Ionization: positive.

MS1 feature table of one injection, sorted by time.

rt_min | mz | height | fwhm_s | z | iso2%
16.51 | 182.970 | 1.7e1 | 4 | - | -
16.51 | 519.467 | 1.6e1 | 4 | - | -
16.51 | 365.116 | 1.4e1 | 11 | - | -
16.51 | 124.085 | 1.0e1 | 13 | - | -
16.51 | 173.083 | 7.8e0 | 5 | - | -
16.52 | 146.983 | 5.1e1 | 11 | - | -
16.52 | 666.666 | 3.5e1 | 7 | - | -
16.53 | 592.579 | 5.3e1 | 4 | - | -
16.53 | 636.640 | 4.4e1 | 6 | - | -
16.53 | 578.554 | 4.3e1 | 4 | - | -
16.53 | 610.174 | 3.1e1 | 4 | - | -
16.53 | 579.556 | 3.0e1 | 4 | - | -
16.53 | 645.586 | 2.0e1 | 5 | - | -
16.53 | 454.417 | 7.1e0 | 5 | - | -
16.54 | 582.585 | 4.7e1 | 16 | - | -
16.54 | 610.608 | 4.6e1 | 5 | - | -
16.54 | 649.619 | 3.4e1 | 4 | - | -
16.54 | 633.605 | 3.2e1 | 10 | - | -
16.54 | 677.662 | 2.5e1 | 5 | - | -
16.54 | 136.024 | 1.4e1 | 7 | - | -
16.54 | 715.664 | 1.3e1 | 3 | - | -
16.55 | 588.557 | 3.6e1 | 9 | - | -
16.55 | 555.563 | 1.7e1 | 6 | - | -
16.55 | 479.428 | 1.1e1 | 7 | - | -
16.55 | 147.934 | 9.0e0 | 4 | - | -
16.56 | 391.282 | 2.5e1 | 9 | - | -
16.56 | 184.993 | 1.8e1 | 3 | - | -
16.56 | 487.375 | 1.1e1 | 8 | - | -
16.57 | 662.660 | 4.6e1 | 6 | - | -
16.57 | 632.603 | 4.4e1 | 10 | - | -
16.57 | 593.570 | 3.3e1 | 7 | - | -
16.57 | 680.684 | 2.4e1 | 3 | - | -
16.57 | 708.678 | 2.2e1 | 3 | - | -
16.57 | 547.488 | 2.1e1 | 3 | - | -
16.57 | 587.518 | 1.7e1 | 4 | - | -
16.57 | 742.709 | 1.1e1 | 5 | - | -
16.57 | 157.084 | 1.1e1 | 7 | - | -
16.57 | 622.628 | 4.9e1 | 3 | - | -
16.57 | 643.592 | 3.2e1 | 9 | - | -
16.57 | 702.663 | 2.8e1 | 4 | - | -
16.57 | 520.477 | 1.8e1 | 4 | - | -
16.57 | 139.987 | 1.8e1 | 10 | - | -
16.57 | 493.454 | 1.5e1 | 4 | - | -
16.57 | 527.438 | 1.0e1 | 4 | - | -
16.57 | 199.182 | 8.1e0 | 6 | - | -
16.58 | 595.588 | 3.5e1 | 5 | - | -
16.58 | 664.657 | 3.3e1 | 4 | - | -
16.58 | 464.422 | 1.1e1 | 4 | - | -
16.58 | 466.415 | 1.0e1 | 5 | - | -
16.58 | 542.443 | 9.1e0 | 6 | - | -
16.59 | 573.502 | 2.6e1 | 5 | - | -
16.59 | 688.660 | 2.6e1 | 3 | - | -
16.59 | 586.526 | 1.8e1 | 7 | - | -
16.60 | 663.633 | 2.9e1 | 8 | - | -
16.60 | 551.532 | 2.1e1 | 7 | - | -
16.60 | 927.205 | 1.6e1 | 6 | - | -
16.60 | 494.461 | 1.4e1 | 7 | - | -
16.60 | 129.995 | 8.1e0 | 4 | - | -
16.61 | 621.605 | 3.5e1 | 10 | - | -
16.61 | 577.534 | 3.0e1 | 7 | - | -
16.61 | 534.493 | 2.3e1 | 6 | - | -
16.61 | 614.532 | 2.2e1 | 6 | - | -
16.61 | 752.751 | 7.1e0 | 6 | - | -
16.62 | 273.173 | 3.6e1 | 10 | - | -
16.62 | 593.581 | 3.5e1 | 8 | - | -
16.62 | 561.495 | 1.9e1 | 6 | - | -
16.62 | 670.610 | 1.8e1 | 5 | - | -
16.62 | 641.571 | 1.6e1 | 4 | - | -
16.62 | 141.988 | 8.7e0 | 4 | - | -
16.62 | 564.543 | 5.2e1 | 5 | - | -
16.62 | 648.646 | 4.2e1 | 6 | - | -
16.62 | 706.677 | 2.6e1 | 4 | - | -
16.62 | 512.524 | 2.5e1 | 4 | - | -
16.62 | 523.498 | 1.9e1 | 5 | - | -
16.62 | 717.656 | 1.7e1 | 6 | - | -
16.62 | 136.029 | 1.2e1 | 5 | - | -
16.62 | 257.137 | 8.1e0 | 4 | - | -
16.63 | 552.550 | 3.9e1 | 5 | - | -
16.63 | 678.682 | 3.1e1 | 8 | - | -
16.63 | 638.648 | 2.6e1 | 4 | - | -
16.63 | 482.477 | 1.2e1 | 6 | - | -
16.64 | 170.102 | 1.5e1 | 5 | - | -
16.65 | 608.595 | 4.9e1 | 5 | - | -
16.65 | 581.580 | 2.9e1 | 4 | - | -
16.65 | 563.521 | 2.3e1 | 7 | - | -
16.66 | 562.536 | 2.6e1 | 5 | - | -
16.66 | 567.570 | 2.5e1 | 4 | - | -
16.66 | 510.487 | 2.4e1 | 4 | - | -
16.66 | 399.307 | 1.6e1 | 4 | - | -
16.66 | 719.723 | 1.2e1 | 4 | - | -
16.66 | 723.575 | 8.1e0 | 4 | - | -
16.66 | 331.211 | 8.1e0 | 4 | - | -
16.67 | 136.024 | 1.6e1 | 5 | - | -
16.67 | 507.473 | 1.2e1 | 4 | - | -
16.67 | 171.150 | 1.0e1 | 6 | - | -
16.67 | 541.562 | 1.0e1 | 3 | - | -
16.67 | 141.977 | 9.1e0 | 5 | - | -
16.68 | 636.641 | 4.3e1 | 4 | - | -
16.68 | 634.626 | 4.2e1 | 7 | - | -
16.68 | 604.585 | 3.5e1 | 4 | - | -
16.68 | 624.620 | 3.1e1 | 9 | - | -
16.68 | 661.641 | 2.3e1 | 3 | - | -
16.68 | 720.714 | 2.0e1 | 7 | - | -
16.68 | 537.516 | 2.0e1 | 4 | - | -
16.68 | 679.664 | 1.8e1 | 5 | - | -
16.68 | 480.438 | 1.0e1 | 5 | - | -
16.68 | 142.097 | 8.1e0 | 3 | - | -
16.68 | 596.609 | 3.9e1 | 7 | - | -
16.68 | 635.621 | 3.2e1 | 6 | - | -
16.68 | 103.961 | 2.9e1 | 14 | - | -
16.68 | 673.621 | 2.4e1 | 5 | - | -
16.68 | 549.510 | 2.1e1 | 6 | - | -
16.69 | 638.658 | 3.6e1 | 3 | - | -
16.70 | 301.151 | 9.1e0 | 3 | - | -
16.70 | 478.439 | 9.1e0 | 4 | - | -
16.71 | 392.289 | 4.5e1 | 5 | - | -
16.71 | 649.625 | 2.9e1 | 6 | - | -
16.71 | 575.522 | 2.5e1 | 9 | - | -
16.71 | 147.939 | 1.2e1 | 5 | - | -
16.72 | 578.562 | 5.0e1 | 10 | 1 | -
16.72 | 607.583 | 3.6e1 | 8 | - | -
16.72 | 629.566 | 2.5e1 | 8 | - | -
16.72 | 615.545 | 2.3e1 | 3 | - | -
16.72 | 673.634 | 2.3e1 | 7 | - | -
16.72 | 399.298 | 1.3e1 | 7 | - | -
16.72 | 731.606 | 1.0e1 | 5 | - | -
16.72 | 489.418 | 9.1e0 | 8 | - | -
16.73 | 634.616 | 4.3e1 | 6 | - | -
16.73 | 593.561 | 3.4e1 | 4 | - | -
16.73 | 567.560 | 3.4e1 | 7 | - | -
16.73 | 524.518 | 2.9e1 | 6 | - | -
16.73 | 652.667 | 2.3e1 | 5 | - | -
16.73 | 698.645 | 2.1e1 | 6 | - | -
16.73 | 612.527 | 1.8e1 | 7 | - | -
16.73 | 217.104 | 1.5e1 | 4 | - | -
16.73 | 714.689 | 1.5e1 | 4 | - | -
16.73 | 558.493 | 1.5e1 | 9 | - | -
16.73 | 250.185 | 1.4e1 | 8 | - | -
16.73 | 748.726 | 1.4e1 | 8 | - | -
16.73 | 495.479 | 1.3e1 | 5 | - | -
16.73 | 493.450 | 1.2e1 | 7 | - | -
16.73 | 536.508 | 3.3e1 | 5 | - | -
16.73 | 545.464 | 1.9e1 | 4 | - | -
16.73 | 742.740 | 8.1e0 | 5 | - | -
16.74 | 568.568 | 5.4e1 | 4 | - | -
16.74 | 632.609 | 3.6e1 | 9 | - | -
16.74 | 647.614 | 3.3e1 | 4 | - | -
16.74 | 576.553 | 2.8e1 | 6 | - | -
16.74 | 690.672 | 2.4e1 | 9 | - | -
16.74 | 627.564 | 2.2e1 | 3 | - | -
16.74 | 689.655 | 1.6e1 | 4 | - | -
16.74 | 739.718 | 1.4e1 | 5 | - | -
16.74 | 625.544 | 9.3e0 | 6 | - | -
16.74 | 173.080 | 9.1e0 | 5 | - | -
16.75 | 606.597 | 5.1e1 | 11 | - | -
16.75 | 590.554 | 4.5e1 | 13 | - | -
16.75 | 658.616 | 2.9e1 | 5 | - | -
16.75 | 548.512 | 2.5e1 | 4 | - | -
16.76 | 549.499 | 2.0e1 | 5 | - | -
16.77 | 620.600 | 5.3e1 | 5 | - | -
16.77 | 649.613 | 3.6e1 | 4 | - | -
16.77 | 526.523 | 2.0e1 | 5 | - | -
16.77 | 528.552 | 1.6e1 | 3 | - | -
16.77 | 754.668 | 1.6e1 | 3 | - | -
16.77 | 557.469 | 1.4e1 | 5 | - | -
16.78 | 632.599 | 4.3e1 | 9 | - | -
16.78 | 577.529 | 2.7e1 | 3 | - | -
16.78 | 540.546 | 2.3e1 | 7 | - | -
16.78 | 712.680 | 1.4e1 | 3 | - | -
16.78 | 483.453 | 9.1e0 | 6 | - | -
16.79 | 610.610 | 4.3e1 | 4 | - | -
16.79 | 564.554 | 3.8e1 | 4 | - | -
16.79 | 652.642 | 3.6e1 | 4 | - | -
16.79 | 579.545 | 2.9e1 | 5 | - | -
16.79 | 678.687 | 2.9e1 | 5 | - | -
16.79 | 631.593 | 2.8e1 | 5 | - | -
16.79 | 548.507 | 2.7e1 | 5 | - | -
16.79 | 720.692 | 1.9e1 | 4 | - | -
16.79 | 583.607 | 1.7e1 | 6 | - | -
16.79 | 399.322 | 1.5e1 | 5 | - | -
16.79 | 415.276 | 1.4e1 | 3 | - | -
16.79 | 636.624 | 4.3e1 | 5 | - | -
16.79 | 616.570 | 3.5e1 | 11 | - | -
16.79 | 250.178 | 1.6e1 | 6 | - | -
16.79 | 184.985 | 1.3e1 | 3 | - | -
16.79 | 555.532 | 1.3e1 | 7 | - | -
16.79 | 359.238 | 1.2e1 | 5 | - | -
16.80 | 623.619 | 3.5e1 | 5 | - | -
16.80 | 714.665 | 2.3e1 | 5 | - | -
16.80 | 538.164 | 1.7e1 | 5 | - | -
16.80 | 569.581 | 1.6e1 | 5 | - | -
16.81 | 648.630 | 4.3e1 | 8 | - | -
16.81 | 676.669 | 2.6e1 | 3 | - | -
16.81 | 686.635 | 2.0e1 | 3 | - | -
16.81 | 699.647 | 1.4e1 | 4 | - | -
16.81 | 265.968 | 1.4e1 | 4 | - | -
16.81 | 541.107 | 1.3e1 | 5 | - | -
16.81 | 124.087 | 8.1e0 | 9 | - | -
16.82 | 552.545 | 4.7e1 | 8 | - | -
16.82 | 554.563 | 3.2e1 | 9 | - | -
16.82 | 217.106 | 2.0e1 | 3 | - | -
16.82 | 541.555 | 1.3e1 | 5 | - | -
16.83 | 630.591 | 3.7e1 | 12 | - | -
16.83 | 537.164 | 3.6e1 | 6 | - | -
16.83 | 666.664 | 3.4e1 | 6 | - | -
16.83 | 112.116 | 7.1e0 | 2 | - | -
16.84 | 593.575 | 3.1e1 | 11 | - | -
16.84 | 149.028 | 2.8e1 | 6 | - | -
16.84 | 738.714 | 1.9e1 | 5 | - | -
16.84 | 511.501 | 1.3e1 | 5 | - | -
16.84 | 129.988 | 1.3e1 | 12 | - | -
16.84 | 147.941 | 7.1e0 | 3 | - | -
16.84 | 604.564 | 4.3e1 | 4 | - | -
16.84 | 658.620 | 2.9e1 | 8 | - | -
16.84 | 633.610 | 2.9e1 | 4 | - | -
16.84 | 671.609 | 2.2e1 | 4 | - | -
16.84 | 598.492 | 1.1e1 | 4 | - | -
16.85 | 102.130 | 4.2e1 | 43 | - | -
16.85 | 633.598 | 4.0e1 | 8 | - | -
16.85 | 621.587 | 3.1e1 | 6 | - | -
16.85 | 692.696 | 3.0e1 | 4 | - | -
16.85 | 690.665 | 2.8e1 | 3 | - | -
16.85 | 706.693 | 2.7e1 | 9 | - | -
16.85 | 574.520 | 2.6e1 | 5 | - | -
16.85 | 670.613 | 2.4e1 | 8 | - | -
16.85 | 561.512 | 2.2e1 | 7 | - | -
16.85 | 436.350 | 1.8e1 | 5 | - | -
16.85 | 523.495 | 1.5e1 | 5 | - | -
16.85 | 519.468 | 1.4e1 | 5 | - | -
16.86 | 620.601 | 4.7e1 | 5 | - | -
16.86 | 618.585 | 4.3e1 | 9 | - | -
16.86 | 635.615 | 3.7e1 | 6 | - | -
16.86 | 579.564 | 3.2e1 | 6 | - | -
16.86 | 599.524 | 2.5e1 | 5 | - | -
16.86 | 547.490 | 2.3e1 | 9 | - | -
16.86 | 628.581 | 2.2e1 | 3 | - | -
16.86 | 102.078 | 1.0e1 | 3 | - | -
16.87 | 604.571 | 4.7e1 | 5 | - | -
16.87 | 393.297 | 3.5e1 | 5 | - | -
16.87 | 660.631 | 3.5e1 | 8 | - | -
16.87 | 563.526 | 2.5e1 | 5 | - | -
16.87 | 512.503 | 2.0e1 | 4 | - | -
16.87 | 520.485 | 2.0e1 | 8 | - | -
16.87 | 532.463 | 1.8e1 | 8 | - | -
16.88 | 596.607 | 4.7e1 | 5 | - | -
16.88 | 578.566 | 4.2e1 | 4 | - | -
16.88 | 560.512 | 2.5e1 | 5 | - | -
16.88 | 601.543 | 2.4e1 | 5 | - | -
16.88 | 103.959 | 1.8e1 | 3 | - | -
16.88 | 731.709 | 1.3e1 | 5 | - | -
16.89 | 606.586 | 5.2e1 | 10 | - | -
16.89 | 662.646 | 3.6e1 | 5 | - | -
16.89 | 644.600 | 3.6e1 | 8 | - | -
16.89 | 595.591 | 3.6e1 | 12 | - | -
16.89 | 581.576 | 3.3e1 | 6 | - | -
16.89 | 605.575 | 3.0e1 | 7 | - | -
16.89 | 540.539 | 2.8e1 | 8 | - | -
16.89 | 663.654 | 2.5e1 | 5 | - | -
16.89 | 655.590 | 2.0e1 | 6 | - | -
16.89 | 705.675 | 1.3e1 | 5 | - | -
16.89 | 663.443 | 1.0e1 | 5 | - | -
16.89 | 739.717 | 9.1e0 | 6 | - | -
16.90 | 649.624 | 2.9e1 | 5 | - | -
16.90 | 642.584 | 2.6e1 | 4 | - | -
16.90 | 586.521 | 2.2e1 | 4 | - | -
16.90 | 129.992 | 1.9e1 | 8 | - | -
16.90 | 215.131 | 1.6e1 | 5 | - | -
16.90 | 149.935 | 7.1e0 | 7 | - | -
16.90 | 536.512 | 3.5e1 | 15 | - | -
16.90 | 603.549 | 3.1e1 | 7 | - | -
16.90 | 569.570 | 1.6e1 | 6 | - | -
16.91 | 594.589 | 5.2e1 | 6 | - | -
16.91 | 552.553 | 4.1e1 | 6 | - | -
16.91 | 643.592 | 2.1e1 | 5 | - | -
16.91 | 683.617 | 1.5e1 | 4 | - | -
16.91 | 184.987 | 1.2e1 | 4 | - | -
16.91 | 147.933 | 9.1e0 | 4 | - | -
16.92 | 592.569 | 5.1e1 | 11 | - | -
16.92 | 607.587 | 3.5e1 | 10 | - | -
16.92 | 602.559 | 3.4e1 | 13 | - | -
16.93 | 606.577 | 5.1e1 | 7 | - | -
16.93 | 582.581 | 4.3e1 | 3 | - | -
16.93 | 605.567 | 3.5e1 | 3 | - | -
16.93 | 568.587 | 3.4e1 | 7 | - | -
16.93 | 577.544 | 3.0e1 | 4 | - | -
16.93 | 619.596 | 2.8e1 | 4 | - | -
16.93 | 567.549 | 2.4e1 | 11 | - | -
16.93 | 700.668 | 1.9e1 | 3 | - | -
16.93 | 217.108 | 1.4e1 | 3 | - | -
16.93 | 721.718 | 1.1e1 | 5 | - | -
16.94 | 622.617 | 4.9e1 | 13 | - | -
16.94 | 550.525 | 3.8e1 | 7 | - | -
16.94 | 638.645 | 3.5e1 | 4 | - | -
16.94 | 702.677 | 2.5e1 | 9 | - | -
16.94 | 570.451 | 2.5e1 | 5 | - | -
16.94 | 520.479 | 1.7e1 | 7 | - | -
16.94 | 668.598 | 1.6e1 | 4 | - | -
16.94 | 525.519 | 1.5e1 | 8 | - | -
16.94 | 116.109 | 7.3e0 | 10 | - | -
16.95 | 391.287 | 5.2e1 | 3 | - | -
16.95 | 670.619 | 2.5e1 | 10 | - | -
16.95 | 680.664 | 2.1e1 | 3 | - | -
16.95 | 691.685 | 1.4e1 | 4 | - | -
16.95 | 170.096 | 1.1e1 | 6 | - | -
16.96 | 256.228 | 1.8e1 | 3 | - | -
16.96 | 597.506 | 9.1e0 | 4 | - | -
16.97 | 339.797 | 3.2e1 | 3 | - | -
16.98 | 268.268 | 5.2e1 | 4 | - | -
16.99 | 211.174 | 4.9e1 | 3 | - | -
16.99 | 340.028 | 4.5e1 | 6 | - | -
16.99 | 352.328 | 2.8e1 | 4 | - | -
16.99 | 184.171 | 2.4e1 | 3 | - | -
16.99 | 163.151 | 1.0e1 | 6 | - | -
16.99 | 378.336 | 7.1e0 | 4 | - | -
17.00 | 282.283 | 4.6e1 | 3 | - | -
17.00 | 336.323 | 3.3e1 | 3 | - | -
17.00 | 198.186 | 3.3e1 | 4 | - | -
17.00 | 221.174 | 2.6e1 | 5 | - | -
17.00 | 170.159 | 1.2e1 | 4 | - | -
17.00 | 394.339 | 1.2e1 | 6 | - | -
17.01 | 240.236 | 4.4e1 | 4 | - | -
17.01 | 267.183 | 4.3e1 | 5 | - | -
17.01 | 193.162 | 5.5e1 | 5 | - | -
17.01 | 175.152 | 5.4e1 | 6 | - | -
17.01 | 340.787 | 4.1e1 | 5 | - | -
17.01 | 554.563 | 2.5e1 | 4 | - | -
17.01 | 699.653 | 2.4e1 | 4 | - | -
17.02 | 211.171 | 5.0e1 | 4 | - | -
17.02 | 249.170 | 3.8e1 | 4 | - | -
17.02 | 209.153 | 3.1e1 | 4 | - | -
17.02 | 651.647 | 2.9e1 | 7 | - | -
17.02 | 173.135 | 2.7e1 | 6 | - | -
17.02 | 686.624 | 2.0e1 | 6 | - | -
17.02 | 109.098 | 1.0e1 | 4 | - | -
17.03 | 655.590 | 1.5e1 | 7 | - | -
17.03 | 733.677 | 1.0e1 | 4 | - | -
17.04 | 182.196 | 3.4e1 | 5 | - | -
17.04 | 149.028 | 1.4e1 | 5 | - | -
17.04 | 611.637 | 1.1e1 | 5 | - | -
17.05 | 525.515 | 2.2e1 | 7 | - | -
17.05 | 399.311 | 1.6e1 | 6 | - | -
17.05 | 626.663 | 1.5e1 | 3 | - | -
17.05 | 111.022 | 1.2e1 | 9 | - | -
17.05 | 726.692 | 9.1e0 | 4 | - | -
17.05 | 149.019 | 9.1e0 | 5 | - | -
17.06 | 413.271 | 4.5e1 | 8 | - | -
17.06 | 273.170 | 4.4e1 | 12 | - | -
17.06 | 623.613 | 4.0e1 | 3 | - | -
17.06 | 686.651 | 3.3e1 | 3 | - | -
17.06 | 565.544 | 3.0e1 | 6 | - | -
17.06 | 704.692 | 2.9e1 | 3 | 1 | -
17.06 | 226.956 | 1.9e1 | 4 | - | -
17.06 | 494.469 | 1.7e1 | 4 | - | -
17.06 | 504.460 | 1.1e1 | 5 | - | -
17.07 | 605.559 | 4.9e1 | 4 | - | -
17.07 | 614.563 | 3.3e1 | 3 | - | -
17.07 | 601.532 | 2.8e1 | 5 | - | -
17.07 | 355.293 | 1.5e1 | 5 | - | -
17.08 | 581.573 | 3.2e1 | 6 | - | -
17.08 | 628.572 | 3.1e1 | 3 | - | -
17.08 | 611.620 | 1.6e1 | 4 | - | -
17.08 | 129.988 | 1.5e1 | 5 | - | -
17.09 | 596.598 | 4.4e1 | 3 | - | -
17.09 | 419.312 | 3.5e1 | 7 | - | -
17.09 | 540.540 | 3.4e1 | 5 | - | -
17.09 | 714.678 | 2.9e1 | 5 | - | -
17.09 | 441.307 | 2.3e1 | 4 | - | -
17.09 | 716.669 | 2.1e1 | 5 | - | -
17.09 | 511.501 | 1.9e1 | 5 | - | -
17.09 | 368.396 | 1.7e1 | 5 | - | -
17.10 | 675.659 | 5.4e1 | 3 | - | -
17.10 | 552.539 | 5.0e1 | 11 | - | -
17.10 | 630.591 | 4.9e1 | 14 | - | -
17.10 | 736.537 | 4.7e1 | 4 | - | -
17.10 | 603.549 | 4.4e1 | 6 | - | -
17.10 | 690.661 | 3.8e1 | 5 | - | -
17.10 | 671.624 | 2.8e1 | 4 | - | -
17.10 | 583.599 | 2.4e1 | 4 | - | -
17.10 | 687.653 | 2.3e1 | 3 | - | -
17.10 | 236.167 | 2.0e1 | 3 | - | -
17.10 | 1001.790 | 1.3e1 | 4 | - | -
17.11 | 554.556 | 4.2e1 | 5 | - | -
17.11 | 512.518 | 3.1e1 | 4 | - | -
17.11 | 643.583 | 2.6e1 | 5 | - | -
17.11 | 587.520 | 2.5e1 | 8 | - | -
17.11 | 556.581 | 2.3e1 | 10 | - | -
17.11 | 506.470 | 2.0e1 | 6 | - | -
17.11 | 544.462 | 1.9e1 | 4 | - | -
17.11 | 355.282 | 1.4e1 | 6 | - | -
17.11 | 738.549 | 1.2e1 | 4 | - | -
17.11 | 470.484 | 1.1e1 | 7 | - | -
17.12 | 548.513 | 4.3e1 | 10 | - | -
17.12 | 146.982 | 4.2e1 | 5 | - | -
17.12 | 680.477 | 3.9e1 | 4 | - | -
17.12 | 669.612 | 3.1e1 | 3 | - | -
17.12 | 563.531 | 2.8e1 | 6 | - | -
17.12 | 540.419 | 1.1e1 | 4 | - | -
17.12 | 680.491 | 5.0e1 | 5 | - | -
17.12 | 658.611 | 5.0e1 | 9 | - | -
17.12 | 536.518 | 4.5e1 | 5 | - | -
